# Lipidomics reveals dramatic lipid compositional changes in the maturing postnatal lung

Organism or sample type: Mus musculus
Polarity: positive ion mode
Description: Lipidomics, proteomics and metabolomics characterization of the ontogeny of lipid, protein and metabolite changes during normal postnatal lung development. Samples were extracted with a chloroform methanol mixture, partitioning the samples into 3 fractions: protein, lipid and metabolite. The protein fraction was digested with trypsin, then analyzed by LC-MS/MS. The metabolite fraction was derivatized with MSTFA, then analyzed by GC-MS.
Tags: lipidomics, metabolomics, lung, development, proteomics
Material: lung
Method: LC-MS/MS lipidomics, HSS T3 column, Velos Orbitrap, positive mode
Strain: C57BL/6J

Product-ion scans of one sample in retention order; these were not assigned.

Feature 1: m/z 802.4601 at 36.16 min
m/z 182.165(214), 184.035(1000), 617.627(235), 648.587(53), 661.565(112), 715.605(52), 717.475(40), 726.354(40), 728.483(47), 741.485(40), 742.620(65), 743.575(205), 744.545(57), 766.616(43), 780.822(45), 784.549(607), 785.541(142).

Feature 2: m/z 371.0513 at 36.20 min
m/z 129.047(92), 147.014(80), 194.944(250), 203.035(43), 241.161(102), 259.113(198), 268.742(71), 294.936(158), 311.004(147), 328.938(1000), 353.019(255), 354.049(50), 355.001(562).

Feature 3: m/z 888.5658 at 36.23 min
m/z 121.901(52), 124.938(72), 152.928(47), 176.992(151), 184.072(661), 418.003(66), 421.283(53), 485.200(1000), 487.215(434), 503.209(389), 505.228(248), 509.200(630), 511.215(821), 527.209(207), 529.227(267), 557.855(53), 595.174(52), 705.499(67), 801.538(69), 837.316(56).

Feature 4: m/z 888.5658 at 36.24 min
m/z 184.034(47), 483.134(178), 485.217(1000), 486.276(96), 487.190(413), 505.242(67), 509.202(709), 510.443(47), 511.238(630), 513.285(100), 527.245(82), 529.284(119), 587.191(61), 600.702(54), 703.642(113), 717.524(232), 741.556(66), 790.619(55), 801.826(102), 802.885(60), 814.681(122), 815.598(280), 821.012(45), 829.796(130), 852.633(134), 853.634(91), 870.609(224), 871.607(217).

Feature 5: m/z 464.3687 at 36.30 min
m/z 107.003(169), 107.084(195), 124.999(725), 146.990(204), 149.022(571), 184.072(1000), 204.891(220), 226.861(180), 357.810(186), 436.232(179), 446.435(393).

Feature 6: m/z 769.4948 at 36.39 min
m/z 104.107(81), 129.054(49), 171.115(44), 184.072(1000), 185.076(97), 187.146(73), 201.162(94), 203.175(44), 243.209(56), 267.208(343), 285.219(497), 303.228(56), 305.979(202), 313.271(731), 341.247(136), 359.256(742), 377.268(76), 560.774(41), 628.527(53), 740.447(46).

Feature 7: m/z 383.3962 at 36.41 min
m/z 135.174(114), 161.203(53), 163.176(106), 175.218(94), 193.222(47), 203.196(55), 215.114(104), 221.259(46), 231.144(56), 233.219(57), 243.230(188), 247.218(496), 251.206(66), 253.060(108), 271.292(73), 273.285(53), 285.231(94), 287.356(74), 299.219(113), 301.157(61), 323.156(139), 324.229(61), 325.337(61), 337.719(68), 338.348(421), 365.300(1000), 366.146(81), 367.260(120).

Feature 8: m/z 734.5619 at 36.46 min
m/z 184.010(1000), 449.199(160), 450.224(201), 496.347(44).

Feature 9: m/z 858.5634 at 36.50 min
m/z 671.541(109), 672.546(152), 673.487(1000).

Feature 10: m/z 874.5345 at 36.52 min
m/z 184.035(83), 591.302(41), 601.583(51), 648.458(43), 689.607(1000), 730.649(54), 787.559(112), 789.575(94), 814.542(318), 815.562(92), 856.611(241), 857.482(66).

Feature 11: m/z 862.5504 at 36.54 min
m/z 184.044(127), 385.143(118), 412.162(113), 481.334(104), 524.093(149), 537.432(96), 559.352(103), 566.185(131), 602.448(130), 665.645(112), 677.657(664), 702.782(116), 728.658(114), 759.299(158), 762.551(115), 764.660(116), 775.560(240), 786.630(107), 789.558(102), 802.540(362), 803.529(728), 804.443(157), 810.017(167), 817.677(117), 826.624(146), 828.644(125), 844.588(1000), 845.690(262).

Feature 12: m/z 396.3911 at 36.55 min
m/z 137.143(45), 175.194(42), 194.998(42), 224.205(56), 224.973(55), 266.170(53), 267.287(51), 271.099(59), 277.204(63), 284.157(83), 285.195(103), 298.176(43), 325.147(59), 333.327(113), 336.254(111), 337.304(75), 338.134(76), 351.299(154), 352.187(44), 360.310(96), 361.370(119), 362.314(114), 378.241(1000), 379.323(542), 380.427(82), 381.063(64).

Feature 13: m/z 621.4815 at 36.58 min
m/z 215.084(52), 237.220(68), 241.114(100), 271.225(142), 279.104(71), 311.282(249), 335.158(178), 367.266(67), 433.128(192), 434.233(44), 453.134(40), 509.167(387), 565.214(1000), 603.449(48).

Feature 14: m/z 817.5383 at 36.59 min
m/z 120.965(112), 163.111(261), 164.114(75), 184.072(1000), 219.173(999), 220.176(434), 339.287(117), 340.290(81), 359.256(50), 360.258(44), 381.238(60), 382.240(72), 459.245(101), 460.249(80), 479.213(83), 480.216(93), 481.230(63), 482.233(56), 551.425(86), 635.460(91).

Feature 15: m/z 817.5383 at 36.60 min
m/z 184.064(61), 219.092(60), 459.221(116), 460.278(118), 479.184(128), 480.192(168), 481.346(47), 482.249(44), 551.519(67), 576.235(333), 577.319(591), 632.352(380), 633.332(1000), 688.453(62), 689.427(180), 759.492(64), 782.593(63), 800.532(97).

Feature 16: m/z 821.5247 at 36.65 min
m/z 184.067(87), 295.302(65), 337.251(864), 386.076(194), 387.252(1000), 389.311(55), 485.384(48), 496.347(167), 604.295(345), 636.577(122), 638.537(42), 649.574(312), 667.497(66), 711.257(40), 723.595(148), 729.417(63), 747.542(44), 761.503(51), 762.582(291), 763.494(163), 803.564(646), 804.679(73).

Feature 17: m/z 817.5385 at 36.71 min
m/z 120.965(117), 163.110(249), 184.072(529), 185.075(69), 195.001(86), 219.172(1000), 339.287(173), 359.256(78), 381.237(110), 457.229(56), 459.245(221), 479.213(137), 481.229(130).

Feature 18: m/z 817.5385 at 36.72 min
m/z 184.036(55), 219.104(60), 381.185(43), 457.197(73), 459.240(316), 479.160(315), 481.230(147), 576.226(699), 632.259(1000), 645.484(49), 688.288(201), 799.431(139).

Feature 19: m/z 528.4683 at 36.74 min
m/z 195.104(261), 238.110(84), 265.020(108), 273.310(75), 301.152(102), 329.268(74), 349.326(86), 354.100(110), 367.066(98), 370.232(83), 371.958(84), 387.242(419), 393.407(95), 398.194(124), 407.359(99), 411.001(97), 441.143(82), 465.064(163), 468.003(118), 470.359(303), 483.361(182), 484.183(76), 494.312(127), 499.195(183), 506.721(86), 510.282(929), 511.357(1000), 512.434(84).

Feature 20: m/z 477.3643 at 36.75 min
m/z 155.004(65), 169.066(40), 184.067(61), 237.034(102), 271.039(59), 293.340(48), 301.279(52), 303.300(92), 329.259(41), 337.144(42), 361.203(66), 370.250(75), 373.170(80), 401.274(45), 417.412(89), 419.228(161), 419.965(47), 427.325(94), 432.334(76), 435.256(72), 441.406(259), 444.032(55), 445.268(100), 459.205(1000), 460.208(752).

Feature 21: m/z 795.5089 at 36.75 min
m/z 184.072(1000), 185.076(110), 339.286(144), 359.255(63), 612.464(55), 623.500(60), 795.519(41).

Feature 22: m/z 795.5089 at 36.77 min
m/z 184.006(309), 267.253(49), 311.387(56), 337.375(96), 339.225(435), 359.297(392), 361.183(96), 377.381(46), 456.250(67), 457.194(47), 458.228(64), 459.245(61), 503.289(43), 511.323(47), 549.505(45), 610.027(42), 623.565(516), 654.565(162), 697.587(57), 703.510(94), 735.677(106), 736.655(115), 737.542(226), 739.543(50), 759.608(81), 765.635(41), 777.497(1000), 778.613(198).

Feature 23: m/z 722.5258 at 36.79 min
m/z 183.953(364), 450.271(123), 468.300(938), 478.290(112), 496.337(1000), 663.497(48), 704.565(73).

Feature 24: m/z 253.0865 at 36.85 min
m/z 138.064(359), 156.150(50), 178.090(203), 193.095(76), 194.230(76), 195.025(71), 196.118(724), 197.150(42), 211.108(152), 217.200(41), 235.163(1000), 236.164(398).

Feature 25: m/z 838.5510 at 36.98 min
m/z 183.979(83), 509.244(60), 621.563(295), 653.518(1000), 778.814(52), 779.593(152), 820.615(151).

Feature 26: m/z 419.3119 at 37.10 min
m/z 71.105(99), 85.120(207), 113.030(99), 127.072(665), 141.091(102), 148.962(69), 261.134(190), 275.037(1000), 279.097(48), 289.155(148), 293.133(241).

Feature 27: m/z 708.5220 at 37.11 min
m/z 184.072(1000), 185.076(236), 186.076(115).

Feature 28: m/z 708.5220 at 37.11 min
m/z 184.004(238), 184.989(75), 567.508(107), 650.497(1000), 663.411(51), 690.353(64).

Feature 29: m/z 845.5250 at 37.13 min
m/z 95.085(41), 124.999(53), 184.072(1000), 185.076(91), 264.266(213), 265.270(136), 662.481(65).

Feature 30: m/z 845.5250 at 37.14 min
m/z 184.033(291), 264.234(182), 265.214(161), 363.309(461), 385.268(240), 387.307(99), 459.329(91), 482.331(83), 483.271(168), 484.341(89), 502.551(214), 503.533(257), 520.781(124), 521.510(251), 651.391(162), 655.739(99), 660.684(1000), 673.546(432), 704.608(204), 747.619(111), 753.621(85), 763.592(92), 785.543(208), 786.554(521), 802.613(114), 809.558(250), 827.527(756), 828.554(117).

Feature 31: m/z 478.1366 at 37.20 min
m/z 124.080(48), 181.110(56), 184.099(113), 194.983(43), 255.157(88), 289.125(61), 301.067(52), 323.376(91), 349.422(41), 363.253(53), 365.336(46), 371.822(51), 377.428(58), 381.301(69), 391.412(100), 408.153(106), 418.694(81), 419.321(474), 420.180(76), 422.320(55), 430.148(134), 434.258(349), 437.513(61), 443.352(135), 447.347(73), 460.293(46), 461.438(1000), 462.265(888).

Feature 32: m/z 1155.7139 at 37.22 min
m/z 521.404(292), 530.167(195), 586.284(234), 615.506(164), 640.065(189), 672.403(147), 673.633(362), 728.557(194), 810.715(297), 833.456(233), 848.932(260), 916.872(183), 923.670(231), 955.475(318), 978.570(257), 982.619(341), 990.832(202), 1004.428(318), 1036.449(373), 1045.166(206), 1068.588(178), 1096.754(420), 1109.718(581), 1112.577(274), 1120.662(565), 1124.733(524), 1137.753(1000), 1138.821(295).

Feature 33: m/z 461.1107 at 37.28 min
m/z 181.071(43), 183.105(48), 193.148(59), 212.150(49), 235.206(45), 249.097(60), 289.165(133), 297.078(73), 303.190(103), 307.232(71), 331.198(55), 338.199(104), 347.374(96), 361.267(86), 387.040(58), 398.298(60), 401.223(175), 403.380(118), 405.155(165), 416.065(50), 417.291(81), 419.175(131), 425.388(172), 427.472(58), 429.014(1000), 442.424(153), 443.341(557), 444.141(116).

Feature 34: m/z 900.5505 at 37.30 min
m/z 142.947(53), 184.072(197), 286.988(241), 485.199(325), 509.200(118), 572.223(57), 813.437(1000), 814.441(70).

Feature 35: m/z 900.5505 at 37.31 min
m/z 286.947(119), 572.307(84), 813.500(1000), 814.430(291), 840.603(58), 882.621(58), 883.602(45).

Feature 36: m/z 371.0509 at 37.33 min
m/z 129.099(81), 146.957(78), 194.965(243), 241.146(94), 259.065(238), 268.972(40), 294.931(122), 311.049(140), 328.933(1000), 353.150(315), 355.035(612).

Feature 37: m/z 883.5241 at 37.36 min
m/z 623.504(646), 697.689(130), 698.525(1000), 865.571(51).

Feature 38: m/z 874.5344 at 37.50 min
m/z 184.013(132), 577.580(41), 601.455(54), 689.625(1000), 814.552(56), 815.577(87), 856.568(327), 857.726(75).

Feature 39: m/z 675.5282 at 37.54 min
m/z 184.072(1000), 185.075(274), 186.076(128).

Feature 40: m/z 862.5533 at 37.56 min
m/z 184.186(60), 426.185(44), 506.317(55), 520.477(385), 568.343(75), 677.607(126), 679.513(48), 721.612(62), 722.808(41), 775.525(61), 803.477(501), 844.666(1000), 845.597(65).

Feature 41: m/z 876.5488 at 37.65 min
m/z 184.072(455), 461.200(88), 485.200(166), 509.200(57), 572.221(46), 789.437(1000).

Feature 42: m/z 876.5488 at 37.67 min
m/z 572.025(74), 577.504(68), 603.619(70), 691.585(126), 789.447(1000), 790.479(361), 802.119(51), 832.527(46), 858.695(190).

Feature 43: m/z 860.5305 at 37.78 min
m/z 184.151(59), 342.215(68), 481.310(68), 482.228(63), 493.200(47), 505.220(45), 597.542(83), 598.713(109), 599.540(261), 600.608(918), 604.442(48), 647.639(146), 653.564(94), 672.583(109), 673.589(172), 674.664(118), 675.591(1000), 677.567(79), 696.212(75), 719.437(59), 762.603(109), 773.593(113), 800.489(112), 801.555(267), 819.387(45), 824.625(476), 829.795(48), 842.514(442).

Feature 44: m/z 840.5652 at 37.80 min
m/z 183.986(316), 313.298(102), 359.220(97), 385.282(63), 461.224(55), 487.298(73), 623.592(113), 655.594(1000), 669.503(41), 822.581(217).

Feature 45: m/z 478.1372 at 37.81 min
m/z 419.294(53), 429.113(136), 433.372(312), 460.936(1000).

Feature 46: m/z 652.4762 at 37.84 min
m/z 184.072(1000), 185.076(289), 186.076(148).

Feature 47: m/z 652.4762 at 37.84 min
m/z 183.983(1000), 184.983(350), 185.969(183).

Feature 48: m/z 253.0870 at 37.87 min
m/z 138.012(278), 178.068(164), 193.139(50), 194.997(162), 196.113(627), 210.946(202), 217.180(98), 235.118(1000), 236.114(375).

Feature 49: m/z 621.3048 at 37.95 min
m/z 377.169(44), 509.250(155), 565.235(1000).

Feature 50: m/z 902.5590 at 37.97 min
m/z 287.019(198), 597.468(1000), 815.291(101), 884.453(81), 885.519(41).

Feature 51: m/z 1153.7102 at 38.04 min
m/z 264.269(64), 274.057(57), 520.592(427), 538.798(60), 682.659(219), 684.661(86), 700.630(145), 757.382(60), 844.687(509), 845.516(169), 846.610(135), 847.645(42), 862.779(47), 927.494(62), 1093.919(48), 1135.740(1000).
